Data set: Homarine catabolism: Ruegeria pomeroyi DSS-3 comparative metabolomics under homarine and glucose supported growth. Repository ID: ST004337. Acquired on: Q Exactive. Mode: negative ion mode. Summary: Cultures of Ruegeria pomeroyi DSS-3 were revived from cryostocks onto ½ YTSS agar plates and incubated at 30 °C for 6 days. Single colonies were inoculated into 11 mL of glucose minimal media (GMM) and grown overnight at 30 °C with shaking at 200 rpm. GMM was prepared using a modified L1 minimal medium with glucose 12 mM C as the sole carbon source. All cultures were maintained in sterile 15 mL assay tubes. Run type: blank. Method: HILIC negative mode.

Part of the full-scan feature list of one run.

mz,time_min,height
116.9060,1.91,1.1e5
360.2391,1.91,5.4e4
120.9001,1.91,3.9e4
474.2855,1.91,3.6e4
193.0498,1.91,3.1e4
183.1019,1.92,2.3e5
199.0065,1.92,1.7e5
129.0546,1.92,8.4e4
67.0289,1.92,6.1e4
169.0133,1.92,5.1e4
200.0937,1.92,5.1e4
152.0455,1.92,4.9e4
159.1018,1.94,6.4e4
189.0772,1.94,5.0e4
224.9846,1.95,3.2e5
180.0329,1.95,2.6e5
157.0861,1.95,1.1e5
339.1998,1.95,4.0e4
215.0923,1.95,3.4e4
163.0392,1.97,8.1e4
305.1242,1.97,7.3e4
134.0713,1.97,7.3e4
226.9433,1.97,4.2e4
84.0191,1.97,3.5e4
187.0969,1.97,3.2e4
145.0510,1.99,2.2e5
66.0085,1.99,1.0e5
61.0261,1.99,6.1e4
215.0557,1.99,5.1e4
164.0344,1.99,4.7e4
171.0113,2.00,2.2e5
138.0186,2.00,1.6e5
148.0696,2.00,1.3e5
61.0167,2.00,1.2e5
146.9650,2.00,3.3e4
149.0759,2.02,2.8e5
169.0659,2.02,7.0e4
373.0809,2.02,5.6e4
183.0816,2.02,4.4e4
61.0062,2.02,4.2e4
131.0703,2.03,1.9e5
123.9009,2.03,5.5e4
129.0294,2.03,4.1e4
138.0298,2.03,3.7e4
213.0433,2.05,6.5e4
183.0662,2.05,4.0e4
119.0603,2.05,3.7e4
227.0565,2.05,3.6e4
92.0493,2.07,7.6e4
161.0824,2.07,6.1e4
90.0085,2.07,5.6e4
173.0818,2.08,1.1e5
258.9210,2.08,3.6e4
135.0441,2.10,1.2e5
61.0171,2.10,9.1e4
363.1295,2.10,7.1e4
164.0201,2.11,8.3e4
351.1296,2.11,5.8e4
105.0546,2.11,4.1e4
283.6295,2.11,3.6e4
237.0618,2.13,4.3e4
169.0862,2.15,1.4e5
148.0251,2.15,5.0e4
206.1625,2.15,4.2e4
169.0079,2.16,3.1e5
121.0508,2.16,3.0e5
163.0617,2.16,1.9e5
122.0348,2.16,1.8e5
147.0666,2.16,1.7e5
118.0399,2.16,1.6e5
150.0663,2.16,1.3e5
185.0813,2.16,1.3e5
146.0714,2.16,9.2e4
164.0457,2.16,5.9e4
161.0459,2.16,5.7e4
190.0730,2.16,5.4e4
165.0774,2.16,5.3e4
135.9700,2.16,5.0e4
160.0508,2.16,4.8e4
140.0455,2.16,4.5e4
89.0133,2.16,4.4e4
135.0553,2.16,3.6e4
151.0615,2.16,3.5e4
171.0663,2.18,1.4e5
198.0780,2.18,6.2e4
193.1075,2.18,4.7e4
474.2856,2.18,4.2e4
98.0348,2.18,3.9e4
139.0915,2.19,9.7e4
108.0191,2.19,6.2e4
67.0289,2.19,5.3e4
116.0243,2.19,5.1e4
132.0478,2.21,1.7e5
180.0151,2.21,1.5e5
207.1022,2.21,1.2e5
166.0804,2.21,9.2e4
151.0916,2.21,7.3e4
401.0876,2.21,6.0e4
241.0724,2.21,5.0e4
61.0271,2.21,4.5e4
